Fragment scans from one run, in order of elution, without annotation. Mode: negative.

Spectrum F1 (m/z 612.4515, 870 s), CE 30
503.2194 | 15; 301.7227 | 14; 212.0682 | 15; 200.1528 | 13; 198.9000 | 13;
166.8526 | 14; 145.0513 | 15; 138.9255 | 15; 99.0098 | 100; 69.9164 | 13;
69.0843 | 97; 69.0823 | 65; 64.0763 | 13; 61.9883 | 72

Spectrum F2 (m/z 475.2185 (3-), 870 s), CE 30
1267.1089 | 63; 1025.1898 | 56; 913.2736 | 49; 767.9881 | 59; 760.3660 | 51;
552.1503 | 50; 534.5698 | 49; 529.8416 | 49; 346.9496 | 47; 263.9139 | 55;
260.1989 | 49; 157.8080 | 55; 149.0531 | 52; 138.8997 | 51; 138.2492 | 56;
137.6311 | 48; 133.8586 | 48; 112.9866 | 100

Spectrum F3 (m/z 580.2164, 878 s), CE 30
255.2333 | 100

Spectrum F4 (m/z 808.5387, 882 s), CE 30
285.2074 | 17; 255.2332 | 100; 111.0826 | 11

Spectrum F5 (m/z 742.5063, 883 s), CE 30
661.7981 | 12; 639.4833 | 10; 594.4579 | 9; 438.0881 | 9; 414.8365 | 9;
374.9989 | 9; 303.2329 | 100; 207.9925 | 9; 200.1971 | 10; 108.0349 | 8;
88.9177 | 9; 66.9231 | 9; 65.9819 | 9

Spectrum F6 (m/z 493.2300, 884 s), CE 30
240.9997 | 12; 210.9126 | 11; 191.9915 | 12; 154.9503 | 12; 137.0944 | 11;
111.1024 | 11; 90.8948 | 11; 87.0093 | 22; 86.8979 | 12; 69.0333 | 100;
69.0313 | 26; 61.9882 | 19

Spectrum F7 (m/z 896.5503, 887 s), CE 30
755.0361 | 14; 619.6819 | 14; 579.7589 | 16; 553.0433 | 14; 449.7822 | 15;
327.2335 | 32; 319.0635 | 15; 301.2175 | 100; 283.2429 | 20; 261.9476 | 15;
257.2268 | 21; 235.8192 | 14; 168.0834 | 12

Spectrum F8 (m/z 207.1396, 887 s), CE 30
207.1396 | 100; 186.9996 | 4; 166.9935 | 3; 163.0051 | 5; 162.9838 | 36;
139.0023 | 3; 118.9941 | 9

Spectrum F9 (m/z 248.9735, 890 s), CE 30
248.9735 | 100; 112.9867 | 25

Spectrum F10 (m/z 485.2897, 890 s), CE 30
417.3011 | 69; 378.2656 | 9; 377.0371 | 28; 373.3133 | 8; 337.2711 | 7;
321.2943 | 7; 295.9127 | 8; 267.2695 | 100; 265.2535 | 7; 252.0230 | 7;
235.9554 | 23; 134.0382 | 12; 121.0305 | 62; 112.9867 | 13; 84.9912 | 12;
79.9577 | 8; 69.0521 | 29; 69.0500 | 38

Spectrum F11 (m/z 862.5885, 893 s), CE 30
858.0049 | 5; 851.5451 | 5; 824.8447 | 5; 484.1471 | 5; 460.5360 | 5;
417.9996 | 5; 393.7391 | 5; 357.4221 | 5; 338.1215 | 5; 332.9492 | 5;
295.2282 | 100; 281.2487 | 83; 224.0699 | 6; 168.0439 | 7; 138.8429 | 6;
134.9938 | 5; 78.9594 | 8; 60.0152 | 5

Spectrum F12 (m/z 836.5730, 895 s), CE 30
295.2281 | 100; 255.2332 | 85; 224.0700 | 9; 168.0439 | 9; 78.9594 | 9

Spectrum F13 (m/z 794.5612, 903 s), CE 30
271.2282 | 29; 255.2332 | 100

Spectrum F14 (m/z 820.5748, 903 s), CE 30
281.2488 | 100; 271.2277 | 34; 61.9882 | 5

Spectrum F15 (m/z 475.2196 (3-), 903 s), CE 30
938.4221 | 18; 778.6426 | 21; 753.0782 | 19; 716.7509 | 17; 534.2026 | 19;
301.2870 | 16; 243.8579 | 18; 220.4168 | 15; 168.8818 | 16; 145.0510 | 23;
121.3901 | 15; 121.3601 | 17; 114.3051 | 15; 113.0620 | 21; 112.9867 | 100;
103.0988 | 15

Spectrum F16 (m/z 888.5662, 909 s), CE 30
693.3201 | 4; 112.9868 | 100

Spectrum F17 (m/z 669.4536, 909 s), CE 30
612.3832 | 47; 407.2232 | 100; 309.7580 | 8; 201.0309 | 9; 197.0410 | 7;
159.8298 | 7; 50.9761 | 7

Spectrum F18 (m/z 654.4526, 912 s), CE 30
571.0552 | 21; 520.3382 | 20; 426.8760 | 23; 372.9332 | 17; 303.2332 | 100;
119.8634 | 17; 117.0831 | 16; 75.9010 | 19; 64.0952 | 23; 61.9883 | 19;
58.9046 | 18

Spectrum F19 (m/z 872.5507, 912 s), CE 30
786.6209 | 15; 780.0566 | 11; 728.8804 | 11; 728.7916 | 11; 693.5211 | 12;
637.3635 | 12; 483.0168 | 12; 440.7615 | 12; 327.2333 | 42; 303.2331 | 56;
301.2170 | 18; 293.6808 | 11; 277.2173 | 100; 224.0701 | 14; 168.0441 | 16;
69.0745 | 18; 69.0726 | 92; 62.0321 | 11

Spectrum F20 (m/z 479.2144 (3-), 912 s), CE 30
1359.8622 | 73; 1202.6296 | 95; 1168.2250 | 72; 774.5987 | 65; 608.8403 | 63;
349.1734 | 69; 254.2601 | 65; 214.6201 | 64; 133.9053 | 65; 119.2173 | 72;
112.9866 | 100

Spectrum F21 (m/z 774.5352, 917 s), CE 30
452.4532 | 6; 412.1407 | 6; 346.7518 | 5; 324.2130 | 5; 295.2282 | 94;
281.2486 | 100; 196.0394 | 7; 184.8522 | 5; 153.1652 | 5; 135.0826 | 5;
123.1476 | 6; 96.9705 | 9; 78.9594 | 7; 62.8896 | 5; 61.9883 | 9

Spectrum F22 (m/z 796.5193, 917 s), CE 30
340.1859 | 18; 340.1656 | 18; 301.2177 | 100; 279.2321 | 45; 257.2275 | 18;
254.2663 | 15; 227.2022 | 98; 128.9707 | 16; 72.8954 | 15; 64.0718 | 14;
61.9883 | 19

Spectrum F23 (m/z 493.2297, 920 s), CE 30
408.0970 | 19; 297.2214 | 16; 253.8456 | 18; 249.9075 | 15; 227.8591 | 17;
112.9867 | 24; 87.0094 | 60; 76.9118 | 14; 63.0273 | 17; 61.9882 | 100

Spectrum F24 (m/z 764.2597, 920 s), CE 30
723.1143 | 6; 594.7175 | 6; 579.4539 | 5; 577.4527 | 5; 513.6006 | 6;
513.5601 | 4; 181.1722 | 6; 173.8797 | 5; 158.9763 | 26; 115.9218 | 100;
103.8740 | 5; 97.9482 | 5; 66.0557 | 5

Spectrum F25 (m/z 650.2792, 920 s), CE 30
485.8902 | 93; 460.4687 | 85; 200.9845 | 100; 108.8807 | 90; 91.0475 | 92

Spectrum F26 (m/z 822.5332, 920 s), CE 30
301.2174 | 28; 255.2329 | 6; 253.2177 | 100

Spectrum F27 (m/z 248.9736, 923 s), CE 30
248.9735 | 100; 112.9867 | 25

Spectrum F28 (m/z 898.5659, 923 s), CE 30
441.8126 | 9; 329.2492 | 78; 301.2177 | 100; 257.2278 | 18; 176.0858 | 10;
112.9870 | 9; 109.1010 | 8; 78.9647 | 7

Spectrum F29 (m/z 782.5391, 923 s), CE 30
717.8799 | 12; 715.7867 | 14; 596.0386 | 17; 502.2771 | 14; 438.2988 | 20;
420.2880 | 14; 333.2508 | 15; 321.1956 | 13; 271.0778 | 13; 212.0460 | 12;
206.1887 | 11; 109.9735 | 12; 79.9266 | 11; 76.0178 | 11; 69.0409 | 100;
69.0389 | 29

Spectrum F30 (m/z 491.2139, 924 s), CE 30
275.3460 | 11; 266.1924 | 12; 255.1279 | 11; 244.0736 | 10; 112.9866 | 20;
99.0461 | 14; 97.1268 | 9; 97.0670 | 19; 87.0094 | 46; 80.1112 | 10;
69.0370 | 100; 61.9882 | 66

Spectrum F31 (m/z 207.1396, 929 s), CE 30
207.1396 | 100; 186.9999 | 4; 166.9934 | 3; 163.0048 | 5; 162.9838 | 42;
139.0022 | 4; 118.9940 | 10; 103.9213 | 3

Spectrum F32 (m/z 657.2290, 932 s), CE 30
600.7059 | 5; 470.1993 | 5; 313.7962 | 4; 61.9883 | 100

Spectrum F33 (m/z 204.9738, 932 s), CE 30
204.9738 | 100; 164.9977 | 3; 162.8943 | 2; 160.9681 | 3; 158.9520 | 24;
141.0123 | 2; 140.9980 | 3; 120.9917 | 5

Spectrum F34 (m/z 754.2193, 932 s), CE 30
681.8047 | 12; 643.5819 | 10; 634.9885 | 10; 597.8345 | 10; 542.1109 | 10;
435.4949 | 10; 371.1296 | 10; 338.7753 | 11; 331.8143 | 10; 322.7701 | 10;
277.8336 | 10; 158.9764 | 38; 151.9706 | 10; 126.1549 | 11; 115.9218 | 100;
78.8883 | 10; 67.9086 | 12; 61.9883 | 23

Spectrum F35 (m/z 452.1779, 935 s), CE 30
112.9868 | 58; 61.9883 | 100

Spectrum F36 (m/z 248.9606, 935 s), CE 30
112.9868 | 100

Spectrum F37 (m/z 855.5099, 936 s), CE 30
640.4925 | 11; 330.7882 | 9; 329.2492 | 20; 303.2337 | 70; 286.7421 | 10;
253.2173 | 86; 241.0126 | 100; 227.2024 | 17; 223.0019 | 19; 152.9969 | 45;
136.8858 | 10; 112.8989 | 8; 102.9071 | 8; 96.9705 | 11; 78.9595 | 16;
61.9883 | 8

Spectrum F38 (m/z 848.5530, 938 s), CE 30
329.2484 | 5; 303.2335 | 46; 301.2175 | 21; 279.2330 | 100; 277.2174 | 39;
224.0698 | 5; 168.0445 | 4

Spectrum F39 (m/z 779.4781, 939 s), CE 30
759.7424 | 27; 253.2175 | 54; 241.0122 | 36; 227.2022 | 100; 116.9157 | 26;
86.0599 | 23; 85.0733 | 25; 61.9882 | 44

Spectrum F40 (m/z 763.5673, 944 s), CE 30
720.9272 | 9; 703.5437 | 66; 623.8286 | 11; 511.1303 | 9; 464.6681 | 10;
216.1438 | 10; 168.0438 | 100; 93.0262 | 9; 78.9595 | 18

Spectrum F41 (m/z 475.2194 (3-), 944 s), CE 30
1176.6405 | 23; 842.6458 | 23; 696.5508 | 22; 429.2133 | 18; 384.1745 | 18;
337.0851 | 20; 334.2295 | 19; 332.0401 | 23; 299.9199 | 20; 256.6245 | 20;
246.8511 | 20; 174.0665 | 19; 128.5119 | 19; 127.3115 | 17; 127.0410 | 23;
112.9867 | 100; 104.9929 | 17; 101.6182 | 21

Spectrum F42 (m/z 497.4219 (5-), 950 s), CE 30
2469.1516 | 2; 1580.5381 | 2; 1117.0555 | 2; 801.8214 | 2; 497.4213 | 100;
321.6555 | 2; 278.3503 | 2; 257.8802 | 2; 233.9379 | 1; 233.1463 | 2

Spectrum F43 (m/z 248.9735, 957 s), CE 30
248.9735 | 100; 112.9867 | 17

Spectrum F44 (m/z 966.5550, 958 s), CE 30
112.9867 | 100

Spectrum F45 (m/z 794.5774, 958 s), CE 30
698.5733 | 5; 523.6028 | 4; 508.3419 | 17; 303.2333 | 100; 273.3335 | 4;
211.9943 | 4; 78.9593 | 4

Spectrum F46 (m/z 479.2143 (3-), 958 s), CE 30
1042.2557 | 100; 928.6898 | 71; 678.6765 | 80; 315.0065 | 71; 264.3755 | 62;
250.7027 | 65; 157.3808 | 56; 118.7100 | 61; 101.6439 | 66

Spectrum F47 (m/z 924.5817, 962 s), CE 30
330.2522 | 6; 329.2490 | 100; 327.2334 | 31; 285.2590 | 12; 283.2433 | 22;
224.0698 | 8; 168.0441 | 11

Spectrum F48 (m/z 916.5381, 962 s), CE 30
253.2173 | 5; 112.9867 | 100

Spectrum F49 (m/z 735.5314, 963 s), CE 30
724.7897 | 12; 675.5117 | 26; 474.5194 | 11; 275.1646 | 12; 227.8564 | 15;
207.9157 | 11; 200.1686 | 11; 168.0441 | 100; 166.8731 | 12; 78.9595 | 20;
73.8833 | 10; 58.0268 | 11

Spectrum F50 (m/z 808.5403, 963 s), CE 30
647.5203 | 11; 587.8261 | 10; 515.7830 | 10; 390.8846 | 10; 378.7638 | 10;
367.4532 | 10; 283.2643 | 60; 265.9805 | 9; 257.1761 | 60; 255.2331 | 11;
227.8699 | 13; 203.7783 | 9; 127.0413 | 9; 83.0508 | 100; 81.8915 | 8;
79.0682 | 9; 73.0524 | 8

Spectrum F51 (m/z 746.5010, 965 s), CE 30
568.4303 | 8; 298.7297 | 7; 271.3130 | 8; 263.0326 | 7; 251.2020 | 100;
227.9592 | 9; 227.2022 | 44; 160.0737 | 8; 158.1392 | 8; 149.0584 | 8;
98.0521 | 8

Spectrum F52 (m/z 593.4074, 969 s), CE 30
350.1862 | 100; 316.8156 | 91; 227.9197 | 97; 224.9448 | 78; 194.0531 | 81;
189.7944 | 85; 162.8347 | 90; 162.8258 | 73; 142.0382 | 76; 112.1327 | 73;
62.0689 | 80; 60.9631 | 71; 53.9235 | 75

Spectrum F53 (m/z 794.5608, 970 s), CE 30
271.2280 | 33; 255.2332 | 100

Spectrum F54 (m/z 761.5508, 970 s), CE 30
701.5264 | 26; 168.0440 | 100; 122.9864 | 4; 78.9594 | 30

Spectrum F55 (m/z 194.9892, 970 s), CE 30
130.9936 | 100

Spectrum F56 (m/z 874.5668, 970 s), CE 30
844.6627 | 6; 799.0330 | 6; 662.6739 | 5; 506.1075 | 5; 483.4841 | 5;
476.1317 | 5; 419.1197 | 5; 372.4563 | 5; 329.2487 | 6; 305.2488 | 47;
303.2334 | 100; 301.2178 | 39; 257.2281 | 6; 175.9032 | 5; 146.1465 | 5;
103.0061 | 5

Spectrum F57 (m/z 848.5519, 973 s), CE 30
478.2944 | 6; 327.2335 | 36; 283.2434 | 26; 254.2208 | 5; 253.2176 | 100;
229.1967 | 6; 224.0698 | 7; 168.0438 | 10

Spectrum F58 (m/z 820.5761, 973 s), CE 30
283.2643 | 12; 281.2488 | 100; 271.2281 | 37; 152.9966 | 10

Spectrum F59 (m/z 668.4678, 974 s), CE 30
518.8620 | 11; 402.1388 | 11; 382.2365 | 21; 364.2277 | 13; 303.2333 | 100;
289.2998 | 10; 227.9883 | 12; 199.0070 | 10; 177.8356 | 10; 174.1300 | 10;
163.9952 | 10; 141.0503 | 9; 131.9690 | 11; 81.1028 | 11; 77.0204 | 9;
61.9882 | 23; 58.9481 | 10

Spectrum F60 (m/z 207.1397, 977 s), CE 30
207.1397 | 100; 186.9998 | 6; 166.9937 | 4; 163.0052 | 5; 162.9839 | 38;
139.0024 | 2; 118.9940 | 8

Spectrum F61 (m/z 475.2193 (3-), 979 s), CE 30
983.5042 | 27; 927.1724 | 29; 734.6786 | 30; 655.6851 | 27; 604.8900 | 30;
477.5424 | 32; 446.1298 | 25; 406.6047 | 26; 385.3132 | 26; 375.4477 | 24;
306.3193 | 27; 265.5644 | 26; 212.9419 | 27; 203.9381 | 24; 145.0516 | 54;
112.9867 | 100; 109.6392 | 23; 99.0463 | 35

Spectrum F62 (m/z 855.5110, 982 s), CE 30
638.8895 | 9; 561.3387 | 10; 560.5580 | 9; 553.2771 | 11; 483.9579 | 9;
391.2258 | 18; 301.2178 | 79; 255.2333 | 100; 250.1837 | 9; 241.0124 | 99;
223.0021 | 10; 200.7708 | 7; 152.9970 | 32; 109.8945 | 8; 96.9704 | 8;
78.9593 | 13; 67.0611 | 8; 66.8914 | 7

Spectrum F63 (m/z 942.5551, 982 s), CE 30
112.9867 | 100

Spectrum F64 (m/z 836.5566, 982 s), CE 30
823.8441 | 10; 759.1967 | 10; 624.1699 | 9; 404.1577 | 8; 329.2496 | 88;
327.2331 | 13; 301.2179 | 100; 283.2435 | 13; 267.2325 | 76; 241.2169 | 13;
140.0126 | 14; 138.1850 | 8; 129.0148 | 9; 78.9593 | 9

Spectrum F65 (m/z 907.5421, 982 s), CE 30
805.1923 | 9; 761.2230 | 8; 510.1656 | 7; 442.2501 | 8; 441.2423 | 14;
373.1827 | 7; 329.2479 | 10; 324.4015 | 7; 305.2487 | 100; 303.2334 | 60;
258.2031 | 7; 241.0123 | 88; 223.0024 | 8; 207.1412 | 7; 198.1140 | 8;
152.9968 | 36; 108.0882 | 8; 78.9593 | 17

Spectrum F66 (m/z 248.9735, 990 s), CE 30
248.9735 | 100; 228.9896 | 1; 112.9867 | 8

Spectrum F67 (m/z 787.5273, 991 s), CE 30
112.9868 | 100

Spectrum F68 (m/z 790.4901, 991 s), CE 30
112.9868 | 100

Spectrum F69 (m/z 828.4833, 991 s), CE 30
772.7222 | 9; 743.7350 | 11; 359.7110 | 10; 327.2341 | 67; 283.2426 | 19;
253.2176 | 100; 229.1968 | 14; 227.9642 | 11; 140.0128 | 11

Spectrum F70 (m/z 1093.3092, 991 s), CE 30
953.1843 | 70; 874.5101 | 69; 843.2713 | 62; 834.6580 | 70; 677.7341 | 81;
646.8073 | 67; 598.3701 | 83; 536.5919 | 70; 268.9041 | 64; 227.9857 | 100;
160.1172 | 67; 77.0092 | 55

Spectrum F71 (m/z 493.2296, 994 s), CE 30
452.5271 | 92; 144.9866 | 72; 87.0093 | 100; 57.0229 | 72; 56.9653 | 71

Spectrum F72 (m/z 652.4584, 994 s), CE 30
379.0011 | 15; 367.3584 | 100; 344.9993 | 18; 243.2672 | 13; 219.9888 | 13;
213.0472 | 15; 206.0580 | 15; 202.8443 | 13; 160.9494 | 14; 131.8446 | 13;
96.8880 | 13; 88.9900 | 14; 85.1034 | 12

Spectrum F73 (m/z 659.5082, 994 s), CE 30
659.5157 | 44; 168.0440 | 100; 78.9594 | 37

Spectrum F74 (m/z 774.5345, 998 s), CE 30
253.2175 | 100

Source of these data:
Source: Homo sapiens
Acquired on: Thermo Q Exactive Orbitrap
Study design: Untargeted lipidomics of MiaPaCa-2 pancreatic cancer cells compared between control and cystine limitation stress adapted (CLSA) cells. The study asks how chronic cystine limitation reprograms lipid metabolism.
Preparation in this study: Cells scraped, lipids extracted with methanol/MTBE/water, upper phase dried; reversed-phase C18 LC on Thermo Q Exactive Orbitrap with positive/negative polarity switching.
Material: pancreatic cancer cells
Strain: MiaPaCa-2
Extract: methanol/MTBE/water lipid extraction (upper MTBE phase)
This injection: chromatography: Reversed phase; Cadenza CD-C18 HPLC column (3.0 μm) 2.0 mm i.d. x 150 mm length (Imtakt, CD025)
Data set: The effects of cystine limitation stress adaptation (CLSA) to lipidomics changes in pancreatic cancer cells
Accession: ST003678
